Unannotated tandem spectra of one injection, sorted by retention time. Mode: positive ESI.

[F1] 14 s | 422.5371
317.0577   29
316.0558   38
266.0408   78
265.0398   100
257.0339   46
256.0354   74
245.0357   36
244.0331   38
236.0318   33
235.0298   51
230.0281   33
229.0286   45
223.0300   25
215.0246   34

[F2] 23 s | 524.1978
259.0720   2
195.0771   3
185.0901   2
183.0845   12
182.0809   100
167.0805   3
166.0580   12
165.0546   93
147.0432   12
145.0500   2
137.0791   8
136.0755   76
123.0439   14
119.0484   6

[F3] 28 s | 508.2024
167.0893   13
167.0565   5
166.0859   100
149.0593   6
131.0491   4
121.0841   9
120.0806   93
103.0540   2

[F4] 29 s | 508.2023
167.0894   14
167.0566   4
166.0861   98
149.0597   6
131.0492   4
127.0405   1
121.0841   9
120.0807   100
107.0504   1
103.0546   2

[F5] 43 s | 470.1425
423.1090   5
418.0972   9
417.0946   32
405.1026   6
403.1059   8
289.1259   14
273.0497   23
255.0386   9
213.1597   5
185.1636   6
182.0735   8
181.0719   100
138.0666   6
129.1034   5

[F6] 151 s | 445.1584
235.0748   14
234.0730   100
216.0648   12
214.0880   2
199.0771   3
136.0755   3
131.0871   3

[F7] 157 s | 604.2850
604.2853   100
458.2179   7
457.2147   28
439.2074   9
365.1068   5
305.1628   7
283.0991   8
249.1087   24
226.0787   5
197.1037   5
129.1039   5
112.0901   4

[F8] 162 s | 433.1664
433.1682   100
431.1542   15
416.1494   7
373.1491   11
372.1736   5
371.1693   13
289.1300   7
286.1481   10
283.0815   20
265.0747   12
217.0500   7
151.0394   5
123.0426   17
86.0984   6

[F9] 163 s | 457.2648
457.2648   10
358.2003   8
262.1494   9
261.1431   23
213.1617   9
211.1400   10
197.1285   76
185.1617   21
183.1474   20
170.1376   17
169.1333   100
124.0483   8
86.0976   9
70.0671   13

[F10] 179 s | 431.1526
431.1521   100
413.1442   2
373.1459   4
372.1331   2
371.1661   8
371.1302   14
370.1552   5
369.1503   28
329.1203   3
289.1198   2
287.1116   11
286.1508   9
127.0390   4
120.0799   3

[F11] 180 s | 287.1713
287.1707   6
285.1228   7
207.0646   13
189.0547   5
179.0699   7
165.0533   6
161.0600   14
147.0434   25
143.0481   7
139.0389   100
123.0442   73
119.0487   8
116.0701   5
111.0442   5

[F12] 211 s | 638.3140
635.3345   5
413.2398   5
410.1679   13
382.1713   9
365.1443   9
364.1628   9
327.2093   22
326.2079   100
313.1118   8
295.1031   11
230.1552   7
229.1542   43
226.0810   5
185.0922   6

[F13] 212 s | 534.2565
534.2546   13
532.2856   9
369.1768   17
342.1871   7
341.1829   29
271.1135   13
270.1078   100
265.1539   6
198.1221   9
155.0814   16
136.0760   6
127.0861   8
120.0820   12
70.0661   6

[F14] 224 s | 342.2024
255.1117   3
192.1022   3
185.1652   5
183.1121   9
164.0427   6
163.0389   100
148.0459   3
147.0443   35
145.0284   16
135.0439   20
132.1014   4
119.0497   8
117.0334   5
86.0971   6

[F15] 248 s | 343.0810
343.0828   8
193.0842   20
192.0392   16
191.0341   100
179.0324   8
170.0951   12
163.0372   7
158.0931   7
156.0849   8
151.0370   10
147.0432   6
144.0815   6
135.0424   6
123.0455   12

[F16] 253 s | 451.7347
369.2119   15
357.1389   15
298.1733   18
282.1805   8
271.1123   7
270.1073   39
264.1720   9
211.1440   12
183.1488   18
169.0968   31
166.0866   38
141.1017   21
121.0842   11
120.0807   100

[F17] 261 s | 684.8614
539.2996   18
538.2983   52
534.2556   39
520.2860   14
369.1768   29
357.1399   24
341.1838   29
298.1755   13
271.1111   16
270.1080   100
240.0986   13
166.0864   21
129.1018   31
120.0807   22

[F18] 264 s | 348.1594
348.1588   68
305.1513   4
250.1112   2
249.1113   19
248.1076   100
233.1297   2
205.1348   4
148.0774   2
147.0453   3
142.0481   2
123.0455   5
120.0802   5
116.0695   2
114.0549   4

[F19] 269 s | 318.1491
318.1476   30
299.2142   3
276.1477   9
274.1322   10
260.1207   2
259.1072   5
247.1142   4
246.1020   3
234.1108   3
233.1133   16
232.1115   100
213.1459   3
120.0788   5
86.0956   3

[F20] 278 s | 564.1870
412.1409   20
366.1330   18
303.0862   21
285.0774   20
274.1081   18
262.1084   16
229.1049   24
228.1017   100
216.1003   12
176.1061   15
151.0375   11
150.0912   11
123.0424   11
120.0803   25

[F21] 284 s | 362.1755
362.1753   100
274.1228   2
262.1147   1
249.1103   11
248.1067   63
247.0976   1
216.1006   1
208.0983   1
168.1027   1
161.0591   1
151.0386   3
147.0799   3
147.0411   1
123.0452   2

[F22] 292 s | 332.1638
332.1641   53
234.1174   1
233.1148   15
232.1115   100

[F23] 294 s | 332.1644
332.1638   47
290.1204   1
234.1165   1
233.1151   18
232.1120   100

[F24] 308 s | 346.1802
346.1807   48
234.1163   2
233.1148   17
232.1118   100

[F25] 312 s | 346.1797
346.1797   100
258.1282   2
234.1149   1
233.1150   13
232.1113   79

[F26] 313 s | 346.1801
346.1800   97
258.1253   2
234.1164   1
233.1145   20
232.1121   100
173.1192   1
149.1337   1
109.0981   1

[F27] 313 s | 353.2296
353.2297   100
351.2113   19
311.1729   6

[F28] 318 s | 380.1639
380.1643   100
289.1095   3
277.1024   2
251.0772   1
233.1152   14
232.1115   70
149.0578   3
131.0483   10
121.0646   2
108.0528   2
107.0496   10
105.0694   2
103.0554   12
79.0552   2

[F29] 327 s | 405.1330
254.0895   20
253.0859   100
208.0698   7
207.0629   27
189.0567   6
179.0694   8
165.0536   14
161.0580   9
157.0633   21
147.0451   34
129.0676   6
123.0436   47
119.0484   10
115.0542   23

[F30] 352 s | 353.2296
353.2296   100
351.2215   5
227.0801   16
181.0721   5
167.0226   5

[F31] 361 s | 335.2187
335.2186   100
289.1983   5
263.0042   7
176.1070   20
148.1140   10
121.1019   5

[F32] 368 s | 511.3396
511.3376   16
467.3486   3
322.2392   3
321.2390   12
279.0373   3
270.1769   9
269.1727   100
267.1486   2
266.1632   4
265.1284   3
215.0162   9
214.1607   3
184.0710   2

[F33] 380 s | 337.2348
337.2353   100
335.2213   16
259.1196   5

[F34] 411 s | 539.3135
539.3148   2
537.3033   10
502.3277   4
484.2515   18
483.2472   100
473.1951   3
439.2256   3
359.2571   2
337.2742   13
240.1000   2
184.0713   4
146.9822   19
104.1073   31
86.0975   4

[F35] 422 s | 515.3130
515.3112   3
486.2783   1
485.7757   2
478.3322   4
478.2616   1
460.2516   18
459.2477   100
415.2205   2
314.2773   5
313.2741   23
184.0726   5
146.9817   17
104.1070   28
86.0967   4

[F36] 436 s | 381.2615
381.2618   100
322.2471   5
321.2444   13
321.2184   5

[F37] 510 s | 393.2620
393.2668   100
321.2369   11

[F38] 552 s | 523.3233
523.3250   100
464.3014   20
463.3005   66
403.2801   12
381.3015   14
365.2678   12
184.0727   12
159.0644   5

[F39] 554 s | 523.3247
523.3239   100
521.3825   23
464.3069   57
463.3024   90
184.0755   59

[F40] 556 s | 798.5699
786.5994   3
782.5552   3
781.5598   6
780.5581   11
749.5095   3
578.5229   3
577.5197   10
409.2915   2
226.0474   15
197.0752   4
196.0731   54
185.0747   5
184.0732   100
146.9806   3

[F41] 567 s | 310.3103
310.3108   100
308.3032   5
72.0823   5

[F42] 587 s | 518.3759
473.3159   26
418.2605   20
417.2545   53
362.1955   28
361.1921   100
306.1345   5
305.1288   21

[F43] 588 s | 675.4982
672.4949   8
579.5245   8
578.5253   42
577.5170   100
575.5000   6
549.4827   6
339.2870   8
313.2733   5
265.2498   6
239.2365   8
184.0723   54
155.0096   9
109.1031   5
95.0868   6

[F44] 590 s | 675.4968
673.4622   4
672.4954   4
579.5262   6
578.5222   35
577.5189   70
576.5086   3
575.5006   6
313.2750   8
265.2521   5
239.2369   5
185.0768   8
184.0727   100
155.0116   6
95.0860   4

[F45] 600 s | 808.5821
808.5832   76
751.5204   5
750.5148   20
749.5123   45
626.5217   18
625.5178   35
604.5397   8
603.5374   22
204.0439   6
185.0793   4
184.0735   100
164.9909   4
146.9810   62
86.0973   5

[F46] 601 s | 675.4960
673.5035   23
672.4976   4
579.5312   4
578.5232   24
577.5195   65
575.5051   5
549.4826   4
339.2903   4
265.2518   4
185.0757   5
184.0734   100
155.0105   6
109.1032   4
97.1027   4

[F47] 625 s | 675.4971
673.5018   23
579.5265   7
578.5209   43
577.5177   100
576.5020   3
575.5065   7
339.2855   4
313.2731   8
265.2512   9
239.2367   6
184.0719   12
155.0106   5
109.1025   4
95.0847   4

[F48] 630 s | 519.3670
519.3663   100
517.3781   14
410.3291   16
409.3353   34
270.3105   29
215.1291   23
184.0730   16

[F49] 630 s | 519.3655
519.3663   100
517.3741   12
409.3322   21
270.3135   11
215.1291   17

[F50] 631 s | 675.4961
579.5283   9
578.5220   52
577.5199   100
576.5089   6
575.5012   11
505.3954   6
339.2909   5
313.2744   6
265.2517   7
184.0735   12
155.0067   9
123.1161   5
109.1023   10
95.0836   5

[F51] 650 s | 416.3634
416.3650   26
205.1241   4
191.1072   16
177.0905   6
164.0802   3
153.0812   4
152.0799   13
151.0753   100
150.0676   18
122.0726   4

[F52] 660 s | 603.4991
603.4970   100
601.5277   8
601.4806   2
600.4299   5
322.2433   2
321.2387   12
265.2561   3
149.1337   3
137.1293   2
109.1024   3
83.0863   3

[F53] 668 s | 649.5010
649.5013   100
647.4867   75
561.4479   9
559.4313   8
421.2965   4
420.2780   3
419.2772   3
377.2691   3
356.2898   4
355.2820   7
321.2425   4
295.2234   4
293.2075   14
211.2098   4

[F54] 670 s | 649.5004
649.5020   100
647.4858   89
561.4498   6
559.4258   5
539.4692   4
447.3105   4
419.2792   7
383.3201   4
381.3027   5
355.2823   7
327.2575   5
323.2570   4
321.2425   6
293.2108   7

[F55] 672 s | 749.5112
749.5150   81
747.5573   14
747.4899   57
746.4814   45
624.4999   23
623.5012   73
606.5537   12
605.5530   31
603.5358   14
601.5173   35
575.5041   17
469.2711   15
463.2210   13
148.9971   100

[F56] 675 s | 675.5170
675.5154   100
673.5018   97
587.4592   5
585.4462   11
578.5240   10
577.5150   25
575.5018   7
549.4139   6
447.3051   4
445.2900   7
407.3101   4
355.2825   10
321.2351   7
319.2261   19

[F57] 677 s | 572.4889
465.3867   41
459.3511   37
437.3621   100
409.3326   30
299.2216   27
271.1877   80
99.0804   45

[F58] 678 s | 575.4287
575.4294   100
488.3690   3
487.3781   4
467.3986   2
466.3974   5
465.3960   14
437.3685   3
431.3150   4
410.3350   3
409.3387   7
293.1691   3
272.1953   5
271.1902   13
127.1108   6

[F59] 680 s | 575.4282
575.4294   100
487.3753   7
466.4005   8
465.3985   17
431.3099   7
410.3254   3
409.3330   5
293.1709   11
272.1888   5
271.1902   13
135.1184   3
127.1118   6

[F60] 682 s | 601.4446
601.4434   100
535.4354   31
513.3890   8
492.4225   6
491.4081   15
365.0977   6
321.2414   6
321.2043   9
299.2214   5

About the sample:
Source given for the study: food metagenome
Instrument: maXis
Preparation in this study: Ethanol extraction of food samples; C18 reversed-phase UHPLC, Bruker maXis Impact QTOF, positive-mode data-dependent LC-MS/MS.
Run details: method: C18 RP-UHPLC, positive mode LC-MS/MS, Bruker maXis Impact; extract: ethanol; food description: aztec chocolate dome; material: Milk_chocolate_candy_plain
Project: GFOP - Food - Plate22 grain complex
Tags: Global FoodOmics, GFOP, grain, complex, metabolome, microbiome
MassIVE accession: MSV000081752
